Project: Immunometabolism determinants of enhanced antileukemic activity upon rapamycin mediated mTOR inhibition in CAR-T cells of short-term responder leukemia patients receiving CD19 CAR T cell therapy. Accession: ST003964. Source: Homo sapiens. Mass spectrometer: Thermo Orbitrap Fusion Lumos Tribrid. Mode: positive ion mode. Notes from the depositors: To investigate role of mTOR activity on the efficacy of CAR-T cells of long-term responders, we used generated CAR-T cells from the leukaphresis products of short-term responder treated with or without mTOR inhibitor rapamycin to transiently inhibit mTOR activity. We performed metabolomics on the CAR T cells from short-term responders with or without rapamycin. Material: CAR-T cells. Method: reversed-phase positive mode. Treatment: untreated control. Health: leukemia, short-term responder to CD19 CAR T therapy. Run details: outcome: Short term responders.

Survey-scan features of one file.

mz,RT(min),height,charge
597.325,14.10,4.1e5,-
435.309,14.10,3.7e5,-
423.274,14.10,3.6e5,-
191.143,14.10,3.3e5,-
311.222,14.11,1.2e6,-
790.589,14.11,7.9e5,-
351.253,14.11,4.2e5,-
332.170,14.11,3.6e5,-
555.315,14.11,3.5e5,-
199.097,14.11,3.4e5,-
333.205,14.11,3.4e5,-
154.990,14.12,1.7e6,-
314.269,14.12,6.0e5,-
319.225,14.12,5.6e5,-
328.248,14.12,4.1e5,-
531.278,14.12,3.9e5,-
379.247,14.12,3.3e5,-
344.207,14.13,3.5e5,-
444.296,14.13,3.2e5,-
374.253,14.13,3.2e5,-
366.300,14.14,3.8e5,-
791.592,14.14,3.8e5,-
155.070,14.14,3.5e5,-
330.227,14.14,3.1e5,-
444.228,14.14,3.1e5,-
100.014,14.15,5.1e5,-
507.330,14.15,5.0e5,-
422.275,14.15,4.3e5,-
581.330,14.15,4.2e5,-
195.174,14.15,4.1e5,-
369.152,14.15,3.4e5,-
111.044,14.15,3.2e5,-
321.242,14.16,4.7e5,-
692.341,14.16,3.3e5,-
251.201,14.17,9.0e5,-
286.238,14.17,6.4e5,-
455.264,14.17,3.7e5,-
539.320,14.17,3.6e5,-
550.322,14.17,3.5e5,-
409.295,14.17,3.1e5,-
253.216,14.18,6.2e5,-
703.508,14.18,5.1e5,2
430.316,14.18,4.4e5,-
107.086,14.18,3.6e5,-
631.330,14.18,3.4e5,-
233.154,14.18,3.3e5,-
407.278,14.19,4.6e5,-
151.148,14.19,3.9e5,-
349.274,14.19,3.9e5,-
388.306,14.19,3.9e5,-
349.237,14.19,3.8e5,-
255.177,14.19,3.4e5,-
393.227,14.19,3.3e5,-
316.212,14.19,3.0e5,-
143.959,14.19,2.9e5,-
151.087,14.19,2.8e5,-
267.172,14.20,1.5e6,-
701.559,14.20,9.2e5,-
681.996,14.20,6.7e5,-
411.274,14.20,3.9e5,-
367.284,14.20,3.9e5,-
815.697,14.20,3.6e5,-
225.221,14.20,3.2e5,-
537.305,14.20,2.8e5,-
387.290,14.21,9.0e5,-
335.258,14.21,4.9e5,-
145.101,14.21,3.6e5,-
587.304,14.21,3.2e5,-
258.170,14.21,2.9e5,-
451.231,14.21,2.8e5,-
481.278,14.22,4.7e5,-
363.251,14.22,3.6e5,-
534.328,14.22,3.5e5,-
204.138,14.23,1.2e6,-
111.522,14.23,8.0e5,-
249.185,14.23,7.9e5,-
365.157,14.23,4.3e5,-
293.137,14.23,3.6e5,-
263.164,14.23,3.1e5,-
474.270,14.23,3.1e5,-
681.493,14.24,7.8e5,-
241.216,14.24,6.0e5,-
485.236,14.24,3.8e5,-
339.253,14.24,2.7e5,-
525.180,14.25,1.7e6,1
659.482,14.25,9.7e5,1
444.332,14.25,3.7e5,-
321.279,14.25,3.7e5,-
302.160,14.25,3.3e5,-
359.168,14.25,2.9e5,-
221.117,14.26,5.6e5,-
270.243,14.26,5.3e5,-
465.110,14.26,3.8e5,-
395.316,14.26,3.5e5,-
460.327,14.26,3.3e5,-
313.201,14.26,3.0e5,-
675.544,14.27,3.3e5,-
395.243,14.27,3.1e5,-
172.956,14.27,3.1e5,-
330.264,14.27,3.0e5,-
